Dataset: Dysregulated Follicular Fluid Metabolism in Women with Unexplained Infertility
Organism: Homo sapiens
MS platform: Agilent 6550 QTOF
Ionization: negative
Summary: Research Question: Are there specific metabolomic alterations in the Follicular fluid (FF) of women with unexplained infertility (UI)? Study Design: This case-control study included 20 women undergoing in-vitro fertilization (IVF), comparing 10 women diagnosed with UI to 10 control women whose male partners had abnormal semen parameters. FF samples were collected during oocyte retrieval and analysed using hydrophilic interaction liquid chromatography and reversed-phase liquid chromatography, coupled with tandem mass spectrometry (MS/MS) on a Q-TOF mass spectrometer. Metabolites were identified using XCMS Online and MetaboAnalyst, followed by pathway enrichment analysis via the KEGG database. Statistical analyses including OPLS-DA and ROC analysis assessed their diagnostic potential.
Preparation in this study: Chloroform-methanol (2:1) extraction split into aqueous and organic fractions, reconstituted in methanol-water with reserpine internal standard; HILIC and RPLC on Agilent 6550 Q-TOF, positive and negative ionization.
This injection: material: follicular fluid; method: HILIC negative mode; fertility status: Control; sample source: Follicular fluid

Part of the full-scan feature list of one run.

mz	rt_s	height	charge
822.038	379	9.0e2	-
828.548	379	8.5e2	-
758.032	379	8.3e2	-
263.100	380	1.4e3	-
174.055	380	1.1e3	-
245.092	380	1.0e3	-
112.982	380	8.5e2	-
173.041	380	8.1e2	-
258.054	382	1.6e3	-
123.898	382	1.5e3	-
171.016	382	1.3e3	-
333.100	382	1.2e3	-
433.165	382	1.2e3	-
334.136	382	1.1e3	-
457.180	382	1.0e3	-
405.172	382	9.9e2	-
422.222	382	9.1e2	-
516.214	382	9.0e2	-
677.078	382	7.3e2	-
587.251	382	6.3e2	-
129.015	385	1.3e3	-
125.896	385	1.1e3	-
504.201	385	1.0e3	-
165.016	385	9.5e2	-
830.578	385	6.9e2	-
530.197	389	1.5e3	-
573.241	389	1.4e3	-
351.049	389	1.3e3	-
187.937	389	1.2e3	-
441.098	389	1.2e3	1
558.192	389	1.2e3	-
571.320	389	1.0e3	-
618.283	389	7.3e2	-
238.046	392	1.3e3	-
261.050	392	1.3e3	-
327.018	392	1.1e3	-
644.275	392	1.0e3	-
559.249	392	9.4e2	-
439.099	392	8.3e2	-
886.536	392	7.3e2	-
973.020	392	5.4e2	-
397.222	395	1.5e3	-
325.009	395	1.4e3	-
543.289	395	1.2e3	-
115.000	395	1.1e3	-
227.062	395	8.5e2	-
661.317	395	8.5e2	-
601.234	395	8.5e2	-
515.093	395	7.8e2	-
207.034	395	7.2e2	-
547.240	395	6.9e2	-
514.202	395	6.4e2	-
521.092	395	6.2e2	-
241.104	395	5.9e2	-
149.990	395	5.5e2	-
474.204	399	1.5e3	-
157.859	399	1.5e3	-
545.243	399	1.4e3	-
231.082	399	1.2e3	-
573.485	399	1.2e3	-
616.279	399	1.1e3	-
163.019	399	1.0e3	-
400.996	399	1.0e3	-
306.068	399	9.9e2	-
403.171	399	9.6e2	-
138.016	399	7.3e2	-
532.194	399	7.2e2	-
630.290	399	6.5e2	-
443.165	399	6.4e2	-
144.036	399	6.3e2	-
602.304	399	6.1e2	-
283.258	399	5.7e2	-
170.013	402	1.4e3	-
171.827	402	9.3e2	-
687.315	402	7.6e2	-
491.256	402	6.9e2	-
659.319	402	6.5e2	-
627.547	402	5.9e2	-
432.128	402	5.4e2	-
863.021	402	4.8e2	-
669.445	402	4.7e2	-
266.145	404	1.6e3	-
177.018	404	1.0e3	-
469.211	404	9.4e2	-
156.862	404	8.7e2	-
255.227	404	7.1e2	-
150.885	404	6.8e2	-
177.904	404	6.5e2	-
724.070	404	5.3e2	-
109.026	408	1.6e3	-
167.832	408	1.2e3	-
885.534	408	1.0e3	-
617.289	408	9.4e2	-
183.026	408	8.2e2	-
290.055	408	7.0e2	-
375.085	408	6.9e2	-
344.032	408	6.3e2	-
219.045	408	6.1e2	-
441.244	408	5.4e2	-
929.028	408	4.4e2	-
154.864	410	1.2e3	-
354.141	410	1.2e3	-
549.317	410	1.1e3	-
340.202	410	8.5e2	-
516.046	410	7.8e2	-
277.046	410	7.5e2	-
414.137	410	7.5e2	-
130.084	410	7.2e2	-
217.022	410	6.6e2	-
435.073	410	6.5e2	-
965.033	410	4.9e2	-
921.027	410	4.7e2	-
147.025	411	1.0e3	-
171.010	411	1.0e3	-
326.180	411	7.3e2	-
273.031	411	6.3e2	-
503.201	411	5.9e2	-
335.120	411	5.9e2	-
443.191	411	5.8e2	-
971.032	411	5.4e2	-
771.022	411	4.6e2	-
231.926	412	1.3e3	-
577.347	412	1.2e3	-
286.171	412	9.3e2	-
634.062	412	8.9e2	-
376.092	412	7.1e2	-
827.013	412	6.8e2	-
419.115	412	6.5e2	-
791.022	412	5.9e2	-
895.022	412	5.2e2	-
132.896	414	1.2e3	-
819.019	414	5.7e2	-
179.838	414	5.7e2	-
933.019	414	5.2e2	-
151.870	418	6.4e2	-
829.010	418	5.0e2	-
779.024	418	4.4e2	-
987.024	418	4.0e2	-
251.030	420	8.0e2	-
270.036	420	6.8e2	-
243.118	420	6.3e2	-
487.059	420	5.8e2	-
135.025	420	5.3e2	-
289.063	420	5.3e2	-
187.101	421	7.7e2	-
518.087	421	7.2e2	-
218.061	421	7.1e2	-
317.017	421	6.7e2	-
473.168	421	6.1e2	-
333.094	421	5.8e2	-
265.089	422	1.3e3	-
215.025	422	1.2e3	-
173.089	422	1.1e3	-
414.106	422	9.4e2	-
391.092	422	9.3e2	-
350.116	422	8.1e2	-
420.094	422	8.0e2	-
241.101	422	6.4e2	-
261.886	422	5.2e2	-
993.025	422	4.3e2	-
349.080	425	7.2e2	-
311.000	425	5.6e2	-
897.013	425	5.1e2	-
222.988	425	4.8e2	-
601.233	425	4.8e2	-
947.034	425	4.7e2	-
116.924	429	1.4e3	-
353.192	429	1.3e3	-
267.140	429	9.9e2	-
423.082	429	9.2e2	-
340.198	429	9.0e2	-
617.044	429	8.3e2	-
305.023	429	7.7e2	-
473.274	429	7.7e2	-
351.085	429	6.8e2	-
488.156	429	6.1e2	-
471.207	429	6.0e2	-
439.100	429	5.4e2	-
848.632	429	4.6e2	-
480.056	429	4.6e2	-
601.516	431	9.4e2	-
497.242	431	9.3e2	-
163.021	431	7.9e2	-
343.023	431	7.9e2	-
161.040	431	6.9e2	-
306.058	431	6.1e2	-
515.052	431	6.0e2	-
180.026	431	4.5e2	-
145.057	432	1.5e3	-
600.521	432	1.0e3	-
227.097	432	8.6e2	-
251.029	432	8.2e2	-
344.035	432	8.2e2	-
371.099	432	8.0e2	-
502.200	432	7.9e2	-
231.080	432	7.8e2	-
432.131	432	6.3e2	-
219.044	432	6.0e2	-
323.023	432	5.4e2	-
775.017	432	5.2e2	-
